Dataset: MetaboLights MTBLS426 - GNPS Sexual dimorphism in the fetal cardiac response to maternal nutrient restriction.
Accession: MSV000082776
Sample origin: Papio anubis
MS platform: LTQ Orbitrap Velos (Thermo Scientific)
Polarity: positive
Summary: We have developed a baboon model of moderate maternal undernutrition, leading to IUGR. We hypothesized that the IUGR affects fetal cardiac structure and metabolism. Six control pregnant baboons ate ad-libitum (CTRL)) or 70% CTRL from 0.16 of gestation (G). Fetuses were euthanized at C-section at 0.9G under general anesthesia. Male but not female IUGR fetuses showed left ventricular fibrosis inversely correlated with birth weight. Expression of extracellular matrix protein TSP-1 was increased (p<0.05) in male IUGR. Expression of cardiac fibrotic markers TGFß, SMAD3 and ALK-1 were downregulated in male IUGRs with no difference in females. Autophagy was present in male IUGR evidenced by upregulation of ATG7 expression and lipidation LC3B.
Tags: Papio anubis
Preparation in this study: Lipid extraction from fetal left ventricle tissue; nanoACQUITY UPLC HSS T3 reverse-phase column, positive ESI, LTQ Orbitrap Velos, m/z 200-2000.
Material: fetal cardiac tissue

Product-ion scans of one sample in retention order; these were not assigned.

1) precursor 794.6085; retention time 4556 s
184.0181:36 652.8113:5 653.6994:100 735.6683:12

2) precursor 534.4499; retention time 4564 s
339.3037:8 408.3310:11 418.3667:7 450.6798:8 462.4667:7 472.6666:11 474.4948:24 477.5208:7 492.4972:10 493.5800:13 498.5931:11 499.5516:8 516.5937:100 517.6075:90

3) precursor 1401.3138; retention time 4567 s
367.3773:6 409.4459:9 518.6839:7 552.0394:5 688.8017:6 821.7596:5 969.2201:5 987.0812:5 1122.7610:9 1228.5623:8 1301.2947:8 1302.4073:6 1383.4388:74 1384.4889:100

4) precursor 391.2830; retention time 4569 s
71.0278:13 113.0589:25 148.9909:100 166.9702:25 261.0696:10 279.1728:82 373.4420:5

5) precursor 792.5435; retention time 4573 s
164.0081:7 184.0730:100 185.0766:4 650.5192:13 651.5323:57 733.5134:4 748.4941:4

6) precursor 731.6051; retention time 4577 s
184.0453:100 392.4670:9 393.3789:15 463.4116:4 633.6581:12 713.7504:23

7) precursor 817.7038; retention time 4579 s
183.9941:100 184.9815:19 186.0770:8 676.6487:17 694.6567:3 757.7078:8 758.6457:46 774.5307:15 799.8369:31

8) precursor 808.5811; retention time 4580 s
146.9816:13 184.0730:100 603.5337:7 625.5150:21 749.5057:13 808.5804:11

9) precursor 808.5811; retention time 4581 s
183.9999:16 537.6526:5 625.6491:20 748.6567:14 749.6299:100 750.6554:14

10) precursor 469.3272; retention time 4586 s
137.1212:6 213.0858:8 315.3639:8 329.2735:21 409.3470:34 410.2339:9 411.2932:15 431.3696:8 433.4741:12 439.4358:40 440.2471:4 448.2913:4 451.3633:82 452.4714:100

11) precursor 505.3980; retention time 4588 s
211.1171:17 417.1501:43 419.2437:20 436.9103:15 444.2266:16 445.2975:62 447.4096:63 453.7078:19 459.5495:21 463.4427:15 488.4935:100 489.4093:15 496.2905:80 497.3875:82

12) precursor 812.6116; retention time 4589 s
183.9879:100 185.0419:7 508.5186:5 528.3549:16 627.7244:5 628.6534:6 671.6937:7 751.6016:6 752.7113:39 753.6782:49 754.7366:34 769.5527:10 794.4875:5 795.5442:5

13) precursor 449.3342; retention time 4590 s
85.0891:13 99.1008:15 141.1580:47 142.0951:37 143.1269:12 289.1776:27 290.2625:62 291.2550:49 309.2607:20 389.3870:13 391.3416:22 419.1267:12 431.5036:100 432.5222:17

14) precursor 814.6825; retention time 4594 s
184.0249:100 185.0151:13 629.8283:3 673.6724:38 674.6702:11 691.7367:10 754.8945:3 755.7074:21 756.8231:6 771.6736:48 772.6896:14 795.8929:4 796.8779:26

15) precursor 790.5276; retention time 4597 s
120.9660:7 124.9997:4 164.0082:9 184.0730:100 185.0767:11 341.3043:4 627.5338:5 649.5159:21

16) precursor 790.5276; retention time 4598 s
184.0331:43 185.0275:6 605.7579:5 649.7003:100 667.7384:4 730.7036:5 731.7735:11 747.6705:75

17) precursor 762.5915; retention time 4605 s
183.9963:100 184.9730:16 186.0196:8 378.3822:5 385.3109:4 621.6748:11 719.7109:5 744.5460:4 745.6221:5

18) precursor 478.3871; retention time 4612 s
284.8520:21 337.3621:66 338.3440:14 349.2952:13 378.3684:15 417.4007:18 418.3013:25 420.4600:24 421.4133:40 439.0998:13 440.5298:13 443.3442:16 459.5471:17 461.4571:100

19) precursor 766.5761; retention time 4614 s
183.9913:46 526.4010:7 625.6263:100 707.6089:35 723.6343:13

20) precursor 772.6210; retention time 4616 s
184.0012:100 504.5252:8 629.7147:4 630.6657:4 631.6797:51 649.7347:7 729.6199:52 730.6596:4 754.8478:4 755.6840:5

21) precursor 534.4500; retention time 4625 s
170.2069:9 366.3000:10 456.8152:8 459.0883:13 474.2662:20 475.2573:15 476.4221:41 491.3670:9 492.3087:12 498.8173:19 499.7030:11 503.2758:9 516.5219:100 517.4611:68

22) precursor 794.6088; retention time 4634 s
183.9947:30 523.5315:4 526.4535:3 652.6895:4 653.6743:100 735.6825:17

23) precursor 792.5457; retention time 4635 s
120.9661:5 146.9818:3 164.0083:8 184.0731:100 185.0768:4 341.3040:4 628.5371:3 650.5193:14 651.5319:36

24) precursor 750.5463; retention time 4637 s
361.3134:26 364.2863:26 365.3848:4 387.3918:13 390.3058:100 392.3936:12 609.6517:10 626.7590:12 707.6682:10 732.6638:17

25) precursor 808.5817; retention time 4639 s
184.0124:14 535.6605:3 537.6412:5 625.6646:23 748.7211:11 749.6656:100 750.7006:16

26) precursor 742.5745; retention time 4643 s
184.0598:100 502.4995:6 601.6810:90 683.6494:11 724.6771:4 725.6719:6

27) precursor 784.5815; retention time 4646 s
183.9958:100 601.5616:7 724.6324:19 725.6407:43 726.6812:6

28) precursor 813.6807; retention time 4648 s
184.0081:100 528.3669:3 673.7409:12 753.6797:7 754.6994:9 755.7139:6 771.7719:13 795.7896:23

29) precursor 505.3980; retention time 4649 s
277.2772:5 282.0782:6 321.3620:4 337.4083:5 425.3596:4 429.4344:4 445.5132:16 446.3631:5 447.4549:21 469.4103:13 470.9383:5 487.5592:100 488.4070:18 497.0712:38

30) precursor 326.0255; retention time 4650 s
183.1777:6 185.0148:10 222.1991:6 265.2065:6 266.1163:52 267.1306:29 280.3464:10 284.1619:9 289.3336:6 297.2807:5 298.3348:6 308.3387:100 309.2966:17 317.3302:6

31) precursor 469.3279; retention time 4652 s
213.2513:9 255.2444:6 329.3816:47 330.4026:7 409.4466:36 410.4728:8 411.4785:40 426.2123:6 427.4523:15 430.5220:32 450.8202:16 451.4981:82 452.4800:100 460.8293:34

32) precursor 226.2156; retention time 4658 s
124.1512:8 127.0997:8 154.0419:10 166.1892:79 167.2018:54 169.1838:9 184.2224:13 185.1266:12 189.9950:21 194.0894:19 197.8834:17 207.2237:13 208.1614:100 209.2068:24

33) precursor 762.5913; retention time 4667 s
183.9977:100 184.9998:17 186.0838:9 378.3154:8 621.5995:11 719.6819:8 744.8727:6 745.7739:4

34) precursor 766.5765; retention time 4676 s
184.0106:40 526.3553:5 625.6104:100 707.6230:40 723.6068:12 749.6233:3

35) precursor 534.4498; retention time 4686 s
363.1913:10 371.3067:10 432.5243:7 447.7233:8 449.4716:12 462.4633:9 473.6694:13 474.3844:16 475.5225:11 476.4547:26 492.7330:9 516.5665:100 517.5786:81 525.7901:18

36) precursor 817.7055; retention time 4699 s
183.9908:100 185.0017:25 185.9738:12 634.7175:4 676.7087:16 694.6495:4 757.7171:5 758.6177:47 774.0911:3 774.7247:17 799.8608:41 800.8055:6

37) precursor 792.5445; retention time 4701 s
120.9659:6 146.9818:6 164.0082:11 184.0731:100 185.0767:5 341.3052:4 628.5356:3 629.5434:3 650.5190:17 651.5319:41 733.5142:3

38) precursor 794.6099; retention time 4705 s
183.9932:29 523.6248:4 652.6006:4 653.6522:100 735.6275:24

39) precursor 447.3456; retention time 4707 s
85.0714:26 99.0436:20 141.0731:84 148.9875:9 289.1454:100 307.1982:34 429.4238:4

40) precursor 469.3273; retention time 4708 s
329.1982:100 340.0144:9 367.4214:16 409.2000:55 410.2451:33 411.1916:14 430.4337:73 431.3408:10 439.5347:47 450.5078:11 451.3737:88 452.4486:85 460.2325:22 460.9182:12

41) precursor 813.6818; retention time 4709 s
184.0473:100 528.3215:5 673.7048:9 753.7144:8 754.7161:11 755.8472:4 771.6895:12 795.8059:24

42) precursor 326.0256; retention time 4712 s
223.9777:6 224.9785:37 266.0052:41 266.9890:100

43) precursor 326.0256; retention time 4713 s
180.9541:8 192.1682:5 241.1776:7 247.2040:13 263.3121:7 266.0924:100 267.1575:32 268.1391:15 269.1746:4 283.6887:4 284.3261:26 294.3572:10 307.3597:18 308.3747:95

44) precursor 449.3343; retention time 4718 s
99.0945:17 141.1232:47 142.1597:28 143.1634:9 179.1425:10 290.2185:32 291.1924:54 308.3092:23 309.3241:17 389.3788:39 391.2733:28 410.8315:9 419.4167:14 431.4872:100

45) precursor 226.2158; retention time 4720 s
86.0404:31 141.0786:22 154.0238:21 166.1660:100 167.1318:28 168.1603:11 180.1409:24 181.0530:35 184.0317:10 185.1033:28 191.1008:12 198.1390:15 208.2450:67 209.2486:27

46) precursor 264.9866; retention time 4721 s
207.0029:6 221.9924:10 222.9766:100 223.9780:72 224.9787:31 264.9865:71

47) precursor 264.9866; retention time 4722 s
111.0944:8 134.1526:8 149.0362:24 150.9160:17 181.1031:19 191.2135:12 205.0024:18 206.1040:8 207.1586:14 219.2154:16 220.1427:9 223.0184:18 229.2691:12 247.2646:100

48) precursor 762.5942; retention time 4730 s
183.9656:100 184.9513:21 185.9624:8 378.3163:7 385.3161:3 621.6047:15 638.7866:4 719.6425:19 744.8292:6 745.7167:3

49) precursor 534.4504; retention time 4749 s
238.2322:9 376.4438:9 440.4756:11 464.1633:9 472.4188:10 474.4586:28 475.4770:35 476.3066:15 477.2628:8 489.2787:11 490.7828:19 516.5264:100 517.5139:52 525.8621:11

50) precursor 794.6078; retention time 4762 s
184.0039:27 521.5837:4 523.6415:4 652.8606:4 653.6573:100 735.6161:30

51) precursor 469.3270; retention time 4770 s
329.2215:100 330.2669:9 365.1874:12 388.0423:10 409.2459:50 410.5030:23 411.3538:13 431.0118:38 439.3245:54 441.5198:8 450.4366:17 451.4024:89 452.4755:100 460.7330:40

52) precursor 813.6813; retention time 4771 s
183.9684:100 184.9420:6 528.3394:5 673.6036:10 753.7579:7 754.6406:10 755.6201:10 771.5793:18 795.7550:28 813.6717:24

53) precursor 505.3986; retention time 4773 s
321.3547:7 333.2111:7 364.3229:10 408.4359:11 415.1015:12 428.4182:7 429.4195:18 443.7808:9 445.3177:31 446.5325:16 447.4023:58 487.5016:100 488.5904:22 496.8470:20

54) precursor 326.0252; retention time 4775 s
116.0413:11 122.9362:12 183.1633:15 212.1485:13 238.1725:11 240.1662:13 248.2558:19 265.9964:100 267.1541:57 268.0841:18 280.3188:26 291.2649:18 308.2427:42 309.2486:40

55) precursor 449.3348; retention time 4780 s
85.0999:16 141.1655:25 142.1238:32 179.1963:12 289.1771:18 290.2258:25 291.1909:22 308.3008:27 309.2541:16 389.3301:29 391.1982:34 407.2115:10 431.4121:100 432.4508:14

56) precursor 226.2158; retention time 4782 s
72.0987:36 94.0708:18 100.1139:15 123.1052:15 137.0728:9 155.1153:16 166.0594:80 167.1552:29 168.1683:13 169.0222:5 180.1167:7 181.0253:9 184.9891:26 208.2258:100

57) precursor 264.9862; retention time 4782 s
207.0034:3 221.9925:8 222.9767:100 223.9780:74 224.9787:29 264.9866:39

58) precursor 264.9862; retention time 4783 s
123.0867:7 127.0752:7 132.1620:32 133.1249:24 134.1649:12 163.0756:10 181.0599:10 204.0941:9 205.0959:11 219.2354:8 222.2073:7 223.1913:13 247.2837:100 248.1555:9

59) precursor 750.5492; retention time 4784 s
361.3584:24 364.3615:26 365.4041:5 387.3529:10 390.3608:100 392.4738:10 609.6622:9 626.8314:20 707.6959:13 732.6670:24

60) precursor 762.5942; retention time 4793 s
183.9935:100 185.0660:12 186.0434:10 378.4049:7 621.7292:12 638.6636:4 719.7127:10 744.1870:3 745.4520:10

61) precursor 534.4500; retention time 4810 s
180.1467:12 450.2296:13 471.2797:17 473.9223:16 474.7258:29 475.4383:14 476.4485:48 477.4011:12 488.7428:17 499.4731:12 500.4531:12 513.4982:17 516.5330:36 517.4802:100

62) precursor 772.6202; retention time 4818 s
184.0047:100 412.3635:4 504.3773:8 629.6835:4 631.5461:38 649.7398:4 712.6108:4 713.6137:4 714.4786:4 729.5907:61 730.5327:9 753.9839:3 754.9009:8 755.7489:6

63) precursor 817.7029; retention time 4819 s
184.0340:100 185.0267:24 186.0937:9 676.7943:12 685.8129:3 693.7317:4 694.7878:10 757.7402:9 758.7792:73 773.8454:4 774.6877:15 775.7068:3 799.8065:31 800.8061:6

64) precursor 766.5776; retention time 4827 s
183.9861:40 521.4418:3 526.4189:4 625.6002:100 707.5634:57 708.5609:5 723.5811:17 749.6245:7

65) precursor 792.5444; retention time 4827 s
120.9658:5 124.9994:3 146.9817:6 164.0079:9 184.0729:100 185.0766:6 341.3039:4 628.5385:3 650.5186:13 651.5312:41 733.5123:4

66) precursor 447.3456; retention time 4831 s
85.1037:29 99.0331:20 141.0162:89 148.9910:9 289.0877:100 307.1788:39 429.4411:3 430.8878:3

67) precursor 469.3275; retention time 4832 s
213.2233:11 287.0333:7 329.2322:100 330.2637:19 409.2888:63 410.2607:19 411.2256:17 430.7664:24 433.4787:11 439.5178:29 451.4720:52 452.4680:91 459.7810:9 460.6655:23

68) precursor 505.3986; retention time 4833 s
207.2342:6 374.3052:8 416.4409:6 419.4119:8 423.2194:6 443.4150:6 445.3406:24 446.3904:8 447.3291:19 469.6649:7 487.4818:100 488.4755:22 496.3142:11 496.9612:12

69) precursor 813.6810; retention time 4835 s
183.9652:100 528.4617:6 673.6121:11 753.6947:10 754.7070:13 755.7233:6 771.6818:9 795.8177:24

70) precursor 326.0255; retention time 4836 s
168.1190:10 179.0667:9 180.0352:9 211.2045:11 222.0324:16 252.0898:14 265.9957:100 267.0167:33 280.1055:9 283.1328:17 284.0839:11 291.3247:10 308.2667:89 309.2127:32

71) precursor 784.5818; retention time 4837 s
183.9911:100 184.9280:5 601.6855:19 643.7247:4 724.5677:17 725.6022:63 726.5881:6 766.7793:4

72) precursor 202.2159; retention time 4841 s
72.1062:11 142.0835:100 160.0772:25 184.2329:17 185.2174:42 193.1551:4

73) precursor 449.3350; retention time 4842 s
85.0672:21 99.0690:24 141.1195:41 142.1008:25 289.2363:22 290.2350:36 291.2205:31 308.2003:19 309.2943:22 389.1989:28 391.3121:69 419.7203:20 431.5305:100 432.3699:16

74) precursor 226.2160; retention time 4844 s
86.1103:22 100.1320:12 141.1012:14 144.9481:9 152.1087:9 166.0547:86 167.0763:23 180.8622:48 183.1406:12 184.9287:10 192.2336:15 194.0582:8 208.2222:100 209.1641:62

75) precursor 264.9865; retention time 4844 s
207.0028:5 221.9922:9 222.9764:100 223.9778:75 224.9785:29 264.9864:42

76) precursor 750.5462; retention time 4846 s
361.3519:26 364.3093:27 365.3899:4 387.4152:14 390.3415:100 392.4229:11 609.6987:10 626.7256:22 707.7365:12 732.8486:17

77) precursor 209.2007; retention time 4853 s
121.1522:6 135.1470:7 149.1467:27 151.1279:4 167.0978:19 168.0891:9 182.1722:8 191.1744:100

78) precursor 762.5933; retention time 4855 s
184.0362:100 185.0350:14 186.0616:4 378.4044:4 621.6704:12 719.6095:14 744.7347:8 745.7710:3

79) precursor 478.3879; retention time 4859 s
183.1107:9 315.2895:8 337.3445:41 366.6663:26 390.1415:9 418.3585:23 419.4443:50 420.3689:28 421.3776:41 435.3959:9 437.3394:9 448.9645:17 459.9782:26 460.6952:100

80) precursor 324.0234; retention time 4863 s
222.9763:32 264.0029:41 264.9867:100

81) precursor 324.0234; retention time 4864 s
164.0925:11 174.1750:11 179.1653:10 180.1216:14 224.2147:10 262.9286:22 264.2818:71 265.1546:55 267.3158:13 279.1693:20 282.1211:19 288.3341:16 289.3352:16 306.3172:100

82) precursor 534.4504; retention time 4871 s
175.2089:10 372.2817:10 446.4113:9 449.3294:11 472.5555:11 474.4413:29 475.5092:33 476.5326:28 491.3750:9 493.2698:10 499.5941:14 516.5712:100 517.4813:68 525.7151:18

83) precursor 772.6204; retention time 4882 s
183.9913:100 504.4832:20 508.4223:4 629.6753:4 630.7614:3 631.6759:39 649.7040:8 712.7765:4 713.7488:5 729.6090:47 730.6384:8 754.5622:7 755.5008:10

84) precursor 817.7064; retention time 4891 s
183.9872:100 185.0275:29 186.0545:10 370.1342:3 533.5469:3 676.6606:15 677.7220:3 694.6858:6 757.7065:6 758.6088:55 759.6781:7 774.7446:15 799.7561:30 800.7208:11

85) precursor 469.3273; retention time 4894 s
267.0479:6 297.1356:6 329.1574:100 330.2639:18 408.4085:16 409.4037:39 410.3892:16 411.2837:13 426.3704:6 439.3195:12 440.0387:25 450.3923:7 451.4124:44 452.3979:70

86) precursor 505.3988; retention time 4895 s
179.2072:8 384.8732:8 417.4296:9 431.5111:13 445.3533:26 446.2479:7 447.3890:41 469.5319:14 471.5568:8 487.5678:100 488.5240:27 489.3592:12 496.1453:11 497.2975:45

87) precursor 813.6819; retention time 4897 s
184.0117:100 185.0358:3 528.4709:4 673.6826:13 753.2216:4 754.0165:5 754.7454:10 755.6729:7 771.7059:14 795.7919:29 796.6082:3

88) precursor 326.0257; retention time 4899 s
133.0813:9 167.0282:7 223.2473:9 241.1372:7 253.3083:8 266.1384:100 267.1453:21 268.1879:10 269.7354:7 281.2762:17 291.3393:12 307.3603:27 308.2848:48 309.2175:22

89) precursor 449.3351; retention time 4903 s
99.0725:14 141.0780:54 142.1340:31 149.0840:10 289.2350:17 290.2746:35 291.2422:53 308.2937:13 309.1998:9 389.2956:25 390.2397:16 391.3147:35 392.3884:11 431.4128:100

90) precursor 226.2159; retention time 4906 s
86.1069:68 94.0633:13 100.1268:24 123.1005:35 135.0559:11 141.1721:17 142.1798:11 154.1586:10 156.1868:16 165.1773:15 165.9913:100 167.1984:47 181.1194:48 185.1555:34

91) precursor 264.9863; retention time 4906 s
207.0030:3 221.9922:7 222.9766:100 223.9780:70 224.9787:29 264.9865:41
